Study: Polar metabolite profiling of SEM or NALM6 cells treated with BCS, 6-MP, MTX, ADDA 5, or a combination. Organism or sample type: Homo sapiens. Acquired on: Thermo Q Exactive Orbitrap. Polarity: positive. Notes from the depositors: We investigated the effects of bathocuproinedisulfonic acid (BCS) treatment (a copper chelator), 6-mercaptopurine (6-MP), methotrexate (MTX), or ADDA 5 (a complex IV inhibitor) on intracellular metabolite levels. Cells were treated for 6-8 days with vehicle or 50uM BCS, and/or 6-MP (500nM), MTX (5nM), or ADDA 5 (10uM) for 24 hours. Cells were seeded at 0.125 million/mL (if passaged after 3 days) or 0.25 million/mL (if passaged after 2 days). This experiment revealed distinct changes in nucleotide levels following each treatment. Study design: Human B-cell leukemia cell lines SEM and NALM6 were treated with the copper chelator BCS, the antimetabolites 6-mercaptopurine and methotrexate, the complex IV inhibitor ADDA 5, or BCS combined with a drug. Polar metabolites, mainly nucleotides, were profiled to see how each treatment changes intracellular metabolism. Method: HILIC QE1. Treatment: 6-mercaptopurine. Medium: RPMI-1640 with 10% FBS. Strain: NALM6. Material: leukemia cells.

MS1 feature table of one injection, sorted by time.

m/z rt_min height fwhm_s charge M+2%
156.149 13.87 6.9e4 10 - -
117.113 13.87 6.2e4 16 - -
104.107 13.87 5.6e4 92 - -
180.029 13.87 4.7e4 25 - -
87.092 13.87 4.6e4 20 - -
169.097 13.87 4.4e4 25 - -
183.040 13.87 4.3e4 15 - -
219.174 13.87 4.0e4 8 - -
165.029 13.87 3.9e4 52 - -
140.045 13.87 3.8e4 20 - -
83.060 13.90 8.0e5 16 - -
72.081 13.90 1.5e5 15 - -
81.045 13.90 1.1e5 44 - -
124.082 13.92 4.9e5 28 - -
354.987 13.92 4.8e4 25 - -
152.082 13.92 4.7e4 11 - -
136.075 13.92 4.4e4 92 - -
179.027 13.92 3.7e4 31 - -
118.079 13.95 1.9e5 8 - -
175.126 13.95 1.5e5 15 - -
70.065 13.95 9.0e4 31 - -
175.180 13.95 8.8e4 15 - -
175.107 13.95 7.4e4 28 - -
248.123 13.95 7.1e4 23 - -
266.113 13.95 6.9e4 21 - -
170.081 13.95 5.3e4 34 - -
381.049 13.95 4.3e4 41 - -
201.123 13.95 3.8e4 16 - -
189.179 13.95 3.7e4 26 - -
521.196 13.95 3.6e4 13 - -
176.116 13.98 5.3e5 28 - -
203.102 13.98 3.7e5 52 1 -
116.070 13.98 3.1e5 29 - -
230.113 13.98 5.8e4 34 - -
221.016 13.98 3.9e4 25 - -
175.109 14.01 1.4e5 20 - -
525.279 14.01 6.2e4 70 - -
548.228 14.01 5.2e4 41 - -
221.055 14.01 5.1e4 185 - -
154.044 14.01 4.4e4 29 - -
208.060 14.01 3.5e4 23 - -
219.082 14.03 1.4e5 26 - -
124.125 14.03 5.3e4 11 - -
142.948 14.03 4.1e4 36 - -
118.122 14.03 4.1e4 25 - -
75.055 14.09 9.1e5 7 - -
111.091 14.09 7.1e5 25 - -
197.100 14.09 3.5e5 25 - -
188.175 14.09 3.3e5 44 - -
175.112 14.09 2.7e5 23 - -
175.111 14.09 2.4e5 26 - -
102.074 14.09 1.0e5 20 - -
187.131 14.09 6.6e4 18 - -
253.096 14.09 5.7e4 28 - -
211.169 14.09 4.5e4 52 - -
219.108 14.09 4.4e4 18 - -
175.134 14.09 4.1e4 10 - -
158.092 14.12 6.1e5 18 1 -
184.123 14.12 5.0e5 26 - -
175.127 14.12 2.8e5 7 - -
130.097 14.12 2.2e5 16 - -
184.130 14.12 1.6e5 25 - -
167.103 14.12 1.5e5 16 - -
138.105 14.12 1.2e5 28 - -
207.109 14.12 1.2e5 25 - -
175.131 14.12 9.2e4 28 - -
122.084 14.12 7.7e4 18 - -
157.108 14.12 6.3e4 29 - -
709.933 14.12 6.0e4 34 - -
229.090 14.12 5.1e4 21 - -
537.190 14.12 4.5e4 15 - -
374.362 14.12 4.3e4 23 - -
114.102 14.12 3.8e4 15 - -
329.061 14.12 3.8e4 34 - -
244.154 14.12 3.7e4 16 - -
125.084 14.14 6.3e5 10 - -
518.256 14.14 3.7e5 52 - -
122.071 14.14 3.7e4 39 - -
185.118 14.17 7.4e4 34 - -
97.039 14.17 3.6e4 28 - -
125.084 14.22 5.3e5 5 - -
113.107 14.25 9.3e5 8 - -
180.086 14.25 6.1e5 7 - -
120.065 14.25 2.8e5 10 - -
158.165 14.25 2.1e5 8 - -
152.034 14.25 1.3e5 103 - -
104.070 14.25 1.2e5 11 - -
143.081 14.25 1.2e5 8 - -
143.154 14.25 9.5e4 10 - -
244.129 14.25 8.6e4 8 - -
503.229 14.25 7.9e4 39 - -
428.036 14.25 7.8e4 21 - -
445.382 14.25 6.5e4 23 - -
211.071 14.25 6.2e4 195 - -
254.120 14.25 5.3e4 18 - -
193.143 14.25 5.1e4 28 - -
508.002 14.25 5.1e4 80 - -
226.159 14.25 5.1e4 36 - -
118.122 14.25 5.0e4 15 - -
112.087 14.25 4.8e4 26 - -
144.102 14.25 4.3e4 33 - -
436.341 14.25 4.3e4 41 - -
200.128 14.25 4.2e4 11 - -
206.055 14.25 4.2e4 56 - -
288.195 14.25 4.2e4 13 - -
233.084 14.25 4.1e4 28 - -
184.006 14.25 3.9e4 16 - -
255.100 14.25 3.8e4 18 - -
227.102 14.25 3.7e4 54 - -
302.244 14.28 1.0e5 8 - -
358.367 14.28 8.9e4 28 - -
173.092 14.28 6.5e4 10 - -
439.223 14.28 6.2e4 129 - -
189.196 14.28 5.9e4 38 - -
146.044 14.28 4.9e4 103 - -
237.169 14.28 4.9e4 64 - -
249.108 14.28 4.6e4 7 - -
113.034 14.28 4.4e4 70 - -
182.009 14.28 4.3e4 51 - -
376.005 14.28 4.2e4 61 - -
431.383 14.28 4.1e4 28 - -
170.044 14.28 4.1e4 87 - -
286.139 14.28 4.0e4 56 - -
280.100 14.28 4.0e4 51 - -
241.154 14.28 3.9e4 15 - -
416.001 14.28 3.9e4 29 - -
190.061 14.28 3.7e4 28 - -
244.088 14.28 3.5e4 13 - -
124.090 14.31 3.3e5 16 - -
125.084 14.33 5.2e5 5 - -
124.123 14.33 1.6e5 33 - -
502.242 14.33 3.9e4 38 - -
124.049 14.44 1.2e5 20 - -
165.065 14.44 7.1e4 124 - -
169.097 14.44 4.8e4 51 - -
204.086 14.44 3.8e4 44 - -
119.085 14.47 2.6e5 64 - -
118.079 14.47 1.9e5 21 - -
159.076 14.47 9.2e4 36 - -
436.222 14.47 8.5e4 51 - -
286.248 14.47 8.0e4 13 - -
110.071 14.47 6.4e4 175 - -
305.141 14.47 5.8e4 49 - -
170.081 14.47 5.5e4 11 - -
117.066 14.47 5.2e4 70 - -
129.138 14.47 5.0e4 33 - -
484.253 14.47 4.8e4 16 - -
168.029 14.47 4.7e4 11 - -
125.107 14.47 4.4e4 18 - -
118.090 14.47 4.3e4 16 - -
462.361 14.47 4.1e4 34 - -
82.014 14.47 3.8e4 39 - -
163.079 14.47 3.7e4 25 - -
75.055 14.50 9.3e5 8 - -
180.086 14.50 5.0e5 8 - -
120.065 14.50 3.3e5 8 - -
158.165 14.50 2.1e5 7 - -
72.081 14.50 2.1e5 11 - -
302.243 14.50 9.3e4 13 - -
161.071 14.50 6.4e4 90 - -
117.113 14.50 6.1e4 13 - -
193.143 14.50 5.7e4 13 - -
142.948 14.50 5.4e4 48 - -
164.930 14.50 4.9e4 72 - -
98.096 14.50 4.7e4 11 - -
96.081 14.50 4.2e4 11 - -
124.093 14.52 2.7e5 23 - -
124.082 14.55 4.2e5 23 - -
125.084 14.61 7.9e5 16 - -
124.096 14.61 1.6e5 10 - -
111.066 14.61 1.2e5 18 - -
124.123 14.61 1.2e5 21 - -
126.066 14.61 8.8e4 28 - -
176.081 14.61 5.4e4 95 - -
153.077 14.63 1.9e5 25 - -
112.050 14.63 1.1e5 75 - -
167.092 14.63 6.5e4 15 - -
151.050 14.63 4.4e4 156 - -
114.066 14.66 3.2e5 18 - -
72.068 14.69 3.4e5 11 - -
76.039 14.69 2.9e5 39 - -
85.076 14.69 1.2e5 11 - -
103.086 14.69 5.0e4 26 - -
192.076 14.72 5.6e4 87 - -
135.055 14.72 5.1e4 128 - -
166.013 14.72 3.7e4 20 - -
121.076 14.72 3.6e4 8 - -
85.039 14.74 3.8e5 16 - -
179.092 14.74 1.9e5 26 - -
124.124 14.74 1.6e5 16 - -
124.051 14.74 1.3e5 13 - -
124.094 14.74 1.2e5 28 - -
166.108 14.74 8.7e4 23 - -
202.108 14.74 7.8e4 13 - -
195.135 14.74 7.7e4 18 - -
99.055 14.74 7.3e4 56 - -
137.082 14.74 7.2e4 16 - -
124.069 14.74 6.0e4 13 - -
124.105 14.74 4.0e4 13 - -
196.016 14.74 3.9e4 15 - -
